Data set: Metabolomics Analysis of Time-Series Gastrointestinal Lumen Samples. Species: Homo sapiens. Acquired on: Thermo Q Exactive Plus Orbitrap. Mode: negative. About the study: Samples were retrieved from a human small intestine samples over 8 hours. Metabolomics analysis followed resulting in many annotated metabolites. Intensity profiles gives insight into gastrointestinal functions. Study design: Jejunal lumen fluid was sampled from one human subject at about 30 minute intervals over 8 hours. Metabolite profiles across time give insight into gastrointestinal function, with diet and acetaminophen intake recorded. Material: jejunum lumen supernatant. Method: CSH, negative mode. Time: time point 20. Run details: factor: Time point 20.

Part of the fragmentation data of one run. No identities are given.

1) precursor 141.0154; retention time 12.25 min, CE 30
74.9337 9365; 89.9018 10000; 132.4553 9248

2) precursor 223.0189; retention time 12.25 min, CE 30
99.0049 306; 141.0154 10000; 141.0522 293

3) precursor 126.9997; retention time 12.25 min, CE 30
71.0014 10000; 84.8754 9573; 122.3454 9956

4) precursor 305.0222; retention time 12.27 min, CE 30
141.0154 10000; 141.0526 222

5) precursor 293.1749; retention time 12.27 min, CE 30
71.0121 718; 102.9551 299; 136.0878 332; 192.1142 1377; 193.1585 5278; 220.1456 3765; 221.1536 10000; 236.1044 8970; 249.1849 2000; 293.1764 3418

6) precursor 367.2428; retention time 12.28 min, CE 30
86.9592 2671; 117.0286 2448; 182.0225 2927; 202.9867 4639; 217.0022 10000; 243.1394 2810

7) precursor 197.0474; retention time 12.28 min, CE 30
72.0833 731; 96.9583 1089; 115.0384 3220; 115.0749 10000; 139.0055 4922; 154.9459 1015; 182.0040 1179; 192.1074 715

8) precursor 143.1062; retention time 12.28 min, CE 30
111.2164 442; 143.1062 10000

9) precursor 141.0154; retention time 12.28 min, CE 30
97.6457 8140; 101.7251 10000; 109.6782 8413

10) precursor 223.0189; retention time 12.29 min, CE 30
99.0051 257; 141.0154 10000; 141.0515 256

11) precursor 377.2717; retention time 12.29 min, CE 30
74.9466 5513; 159.0359 5562; 202.2069 10000; 212.4468 5801

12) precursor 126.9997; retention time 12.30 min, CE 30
107.6386 8653; 119.2532 10000

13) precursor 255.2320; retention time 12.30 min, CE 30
173.1174 98; 255.2320 10000

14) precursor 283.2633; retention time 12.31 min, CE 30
118.9679 214; 283.2633 10000

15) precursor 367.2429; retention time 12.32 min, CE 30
105.0788 2563; 115.0212 2576; 141.1539 2573; 198.9516 4578; 198.9706 10000; 202.9865 4097; 217.0026 5073; 329.1102 3208

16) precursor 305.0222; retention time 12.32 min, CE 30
99.0048 287; 141.0154 10000; 141.0518 245; 211.9289 372

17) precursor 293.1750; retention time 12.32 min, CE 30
71.0122 394; 96.9587 227; 136.0878 731; 192.1142 1207; 193.1586 5615; 220.1461 3657; 221.1536 9668; 236.1043 10000; 249.1854 2278; 293.1765 4128

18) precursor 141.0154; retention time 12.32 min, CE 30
79.9867 8101; 82.0097 7808; 89.9478 8135; 93.0905 6763; 98.1275 8096; 117.1308 10000; 123.8323 7388; 133.9587 7212

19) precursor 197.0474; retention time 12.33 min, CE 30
115.0388 5112; 115.0748 10000; 139.0061 5376; 139.9097 851; 153.1259 1011; 154.9464 3098

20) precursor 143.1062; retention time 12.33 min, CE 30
81.8313 496; 93.9998 398; 115.3266 428; 143.1062 10000

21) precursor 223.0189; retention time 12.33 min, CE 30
141.0154 10000

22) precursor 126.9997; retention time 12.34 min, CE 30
74.4165 8287; 88.6382 8240; 109.2175 10000

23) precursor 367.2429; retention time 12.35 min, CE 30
109.8748 2466; 121.0275 2959; 192.9634 2625; 197.1768 10000; 197.1993 7510; 202.9861 3589; 217.0027 3950; 299.6918 3162; 304.2158 4043

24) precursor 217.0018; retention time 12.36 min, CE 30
116.9382 869; 132.9803 414; 135.0437 532; 156.9420 604; 174.9911 10000; 217.0017 7183

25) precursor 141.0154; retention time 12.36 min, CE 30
81.7292 9961; 106.8149 8955; 128.8310 10000

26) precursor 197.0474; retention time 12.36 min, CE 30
94.9790 826; 115.0386 4531; 115.0749 10000; 129.0544 1120; 139.0054 4202; 154.9455 1334; 182.0042 728

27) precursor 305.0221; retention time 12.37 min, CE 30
141.0154 10000; 141.0518 258; 199.1655 317; 211.9285 334

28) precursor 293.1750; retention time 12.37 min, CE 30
71.0123 587; 136.0884 707; 145.1049 202; 192.1140 1245; 193.1586 5015; 220.1458 3486; 221.1536 10000; 236.1043 9858; 249.1850 1926; 293.1765 3879

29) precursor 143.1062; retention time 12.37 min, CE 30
88.1066 340; 100.1203 355; 143.1062 10000

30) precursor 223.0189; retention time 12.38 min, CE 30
141.0154 10000

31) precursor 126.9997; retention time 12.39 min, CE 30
71.2799 9834; 78.3986 8875; 78.4948 7981; 81.1555 8843; 102.2916 10000

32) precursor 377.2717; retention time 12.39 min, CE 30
90.9671 10000; 147.9492 9482; 180.7941 9741; 203.0222 8755; 235.9717 8301; 311.7238 9409; 348.1808 9194

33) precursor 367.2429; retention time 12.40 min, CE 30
121.0281 9604; 197.1304 6799; 202.9851 10000; 217.0013 9398

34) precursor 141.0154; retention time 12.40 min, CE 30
85.4908 9258; 87.5423 10000

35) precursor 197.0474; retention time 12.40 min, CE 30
81.1166 767; 115.0387 4426; 115.0750 10000; 129.0541 991; 139.0059 4429; 154.9471 1241

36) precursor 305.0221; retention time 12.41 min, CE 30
141.0154 10000; 141.0523 231; 211.9283 334

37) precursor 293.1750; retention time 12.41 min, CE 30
71.0123 687; 92.9264 282; 136.0879 656; 192.1141 1223; 193.1585 5410; 220.1456 3220; 221.1536 9399; 236.1042 10000; 249.1849 1908; 293.1768 3796

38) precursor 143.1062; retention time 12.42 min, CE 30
70.9589 414; 75.8020 434; 78.2349 372; 84.5574 383; 91.1761 409; 130.3526 361; 143.1061 10000

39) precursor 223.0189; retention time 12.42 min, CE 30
141.0154 10000

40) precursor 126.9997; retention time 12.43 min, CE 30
72.3263 10000; 76.8709 9645; 85.9032 8957

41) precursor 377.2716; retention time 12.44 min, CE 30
90.0427 8901; 119.0981 9360; 131.9994 9434; 203.0138 10000; 358.7891 8452

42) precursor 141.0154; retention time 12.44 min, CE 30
138.0399 10000

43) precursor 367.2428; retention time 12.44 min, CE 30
197.1439 1877; 197.1819 10000; 202.9854 2517; 215.8051 1766; 217.0011 1820; 282.2935 1809; 288.1689 1749; 304.2219 2146

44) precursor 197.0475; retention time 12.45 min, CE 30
96.9586 1212; 115.0388 4958; 115.0748 10000; 139.0053 5859; 154.9460 1553; 182.0043 1102

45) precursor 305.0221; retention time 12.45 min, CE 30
141.0154 10000; 211.9287 448

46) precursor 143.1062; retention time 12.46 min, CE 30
104.9558 522; 143.1063 10000

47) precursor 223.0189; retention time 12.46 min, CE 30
141.0154 10000; 141.0510 300

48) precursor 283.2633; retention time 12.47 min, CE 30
118.9681 215; 283.2632 10000

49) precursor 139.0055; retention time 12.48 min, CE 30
96.9585 10000; 139.0053 3328

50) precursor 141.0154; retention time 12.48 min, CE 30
83.8836 8789; 99.2549 10000

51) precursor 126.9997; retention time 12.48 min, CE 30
74.3158 8993; 90.0483 9334; 105.2155 10000; 119.7782 9021

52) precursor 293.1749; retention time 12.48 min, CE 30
71.0123 385; 94.9236 371; 136.0880 875; 192.1140 1279; 193.1585 5874; 220.1456 2842; 221.1535 10000; 236.1044 9609; 249.1858 2357; 293.1759 3457

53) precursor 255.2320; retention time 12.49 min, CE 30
173.1167 114; 255.2320 10000

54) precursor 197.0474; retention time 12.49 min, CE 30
85.9071 963; 95.9171 744; 113.0353 913; 115.0383 6626; 115.0748 10000; 139.0056 6772; 166.9718 1076; 182.0049 1216

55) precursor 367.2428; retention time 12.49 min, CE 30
76.9790 5032; 103.9815 4786; 175.8923 4439; 202.9868 10000; 203.0123 5805; 217.0035 8964; 337.0539 4782

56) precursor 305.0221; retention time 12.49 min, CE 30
141.0154 10000; 197.1742 485; 211.9283 404

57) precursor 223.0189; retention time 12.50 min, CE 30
141.0154 10000; 141.0517 307

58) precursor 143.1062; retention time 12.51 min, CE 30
112.5291 472; 143.1062 10000

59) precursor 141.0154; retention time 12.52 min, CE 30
92.2525 8311; 106.1902 10000

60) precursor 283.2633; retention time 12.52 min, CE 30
118.9682 228; 283.2633 10000

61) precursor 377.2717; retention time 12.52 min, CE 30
107.8857 7388; 110.0445 7363; 133.0271 7285; 155.0591 7344; 172.0833 7354; 197.9725 7393; 199.1723 7783; 203.0205 10000; 293.3277 7236; 302.2890 7661

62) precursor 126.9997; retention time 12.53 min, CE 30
81.9158 10000; 95.7881 8530

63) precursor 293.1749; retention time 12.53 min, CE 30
71.0120 595; 92.9263 306; 136.0883 679; 192.1146 1233; 193.1583 5156; 220.1460 3850; 221.1536 10000; 236.1044 9683; 249.1848 2216; 293.1764 3625

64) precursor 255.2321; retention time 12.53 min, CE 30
173.1168 133; 255.2320 10000

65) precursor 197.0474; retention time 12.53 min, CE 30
78.8786 842; 94.9796 892; 115.0387 5063; 115.0751 10000; 129.0548 897; 139.0058 5171; 154.9465 1953; 182.0042 1140

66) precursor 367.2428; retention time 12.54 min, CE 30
134.8304 6895; 203.0117 10000; 217.0013 7670

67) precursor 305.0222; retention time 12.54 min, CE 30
141.0154 10000; 197.1790 431; 211.9284 366

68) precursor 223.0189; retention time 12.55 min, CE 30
99.0048 247; 141.0154 10000

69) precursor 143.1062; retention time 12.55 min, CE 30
86.0489 446; 92.5319 404; 143.1064 10000

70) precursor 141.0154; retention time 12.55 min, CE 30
74.9995 8115; 78.0337 7964; 92.9767 7891; 98.0821 9268; 101.0929 7734; 103.0807 8179; 103.8612 8071; 104.8600 7725; 112.0512 10000; 120.0545 7524

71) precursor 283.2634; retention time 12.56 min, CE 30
118.9682 239; 283.2633 10000

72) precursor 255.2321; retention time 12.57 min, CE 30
173.1166 102; 255.2320 10000

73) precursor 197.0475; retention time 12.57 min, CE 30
96.9861 710; 115.0388 5498; 115.0749 10000; 139.0048 5747; 182.0045 1113

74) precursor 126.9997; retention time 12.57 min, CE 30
96.1903 10000

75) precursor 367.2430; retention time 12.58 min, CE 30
121.0277 3154; 197.8603 10000; 197.8812 4890; 202.9866 3577; 217.0017 5283

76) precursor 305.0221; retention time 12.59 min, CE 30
141.0154 10000; 197.1755 302; 211.9285 314

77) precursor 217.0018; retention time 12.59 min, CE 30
115.9189 820; 116.9380 1180; 132.9803 576; 135.0435 489; 156.9419 232; 174.9911 10000; 196.9920 218; 217.0019 7935

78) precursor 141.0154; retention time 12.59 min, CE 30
96.2660 9175; 100.7437 10000; 120.5255 9434

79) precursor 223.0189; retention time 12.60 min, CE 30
141.0154 10000

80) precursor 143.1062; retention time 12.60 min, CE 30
71.2731 374; 89.4642 392; 91.3672 373; 107.5513 398; 108.5839 369; 143.1062 10000

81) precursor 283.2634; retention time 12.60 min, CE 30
118.9680 258; 283.2632 10000

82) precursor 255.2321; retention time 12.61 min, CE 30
173.1170 165; 255.2321 10000

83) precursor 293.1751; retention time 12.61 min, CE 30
71.0121 737; 92.9265 315; 136.0880 918; 192.1144 1362; 193.1586 5493; 220.1459 3406; 221.1537 9697; 236.1045 10000; 249.1850 1782; 293.1765 3767

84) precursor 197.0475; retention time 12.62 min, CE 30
94.9793 1035; 115.0385 4905; 115.0748 10000; 139.0055 3860

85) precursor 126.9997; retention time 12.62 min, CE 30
76.9155 9508; 98.0343 7795; 107.8591 10000

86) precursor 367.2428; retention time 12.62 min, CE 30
127.1356 6318; 146.1180 7793; 180.1957 6406; 202.9854 9316; 217.0020 10000; 244.8879 8315; 295.1421 7671; 297.9818 7544; 331.9401 8887

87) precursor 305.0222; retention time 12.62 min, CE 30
141.0154 10000; 141.0517 351; 196.9013 365; 211.9281 306

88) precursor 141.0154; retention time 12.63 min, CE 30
75.3831 10000; 86.4052 8164; 96.1667 7979; 103.9380 8423

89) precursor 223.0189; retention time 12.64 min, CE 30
99.0047 263; 141.0154 10000

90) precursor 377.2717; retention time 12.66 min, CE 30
82.0521 6797; 131.0689 7529; 189.0128 6104; 203.0164 10000; 235.9717 7148

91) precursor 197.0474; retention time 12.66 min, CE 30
76.0021 957; 94.9793 1628; 115.0382 7607; 115.0749 10000; 129.0546 1179; 139.0058 6284; 149.9023 947; 154.9463 1355; 188.9574 1118; 192.8662 1295

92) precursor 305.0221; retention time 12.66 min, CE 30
141.0154 10000; 211.9282 387

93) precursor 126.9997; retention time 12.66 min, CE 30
125.9813 2205; 126.9034 10000

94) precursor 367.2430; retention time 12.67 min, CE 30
93.9304 5259; 126.8591 4602; 202.9863 10000; 207.8061 6245

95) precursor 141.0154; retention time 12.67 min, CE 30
78.3697 9248; 100.1065 9365; 105.0545 9429; 105.7259 10000

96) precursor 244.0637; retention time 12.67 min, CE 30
115.9194 704; 166.0317 1028; 184.0422 10000; 201.1815 303

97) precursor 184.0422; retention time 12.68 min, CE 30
76.9685 562; 78.9842 57; 94.9791 409; 164.0150 63; 166.0315 953; 182.0268 246; 184.0422 10000

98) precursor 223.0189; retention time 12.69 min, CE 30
141.0154 10000

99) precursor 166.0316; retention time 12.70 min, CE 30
75.9604 1693; 76.9686 2969; 94.9791 1481; 112.9589 1210; 148.0210 8237; 164.0158 3303; 166.0319 10000

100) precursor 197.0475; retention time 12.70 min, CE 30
115.0394 4130; 115.0748 5557; 154.9465 10000; 177.1042 2674
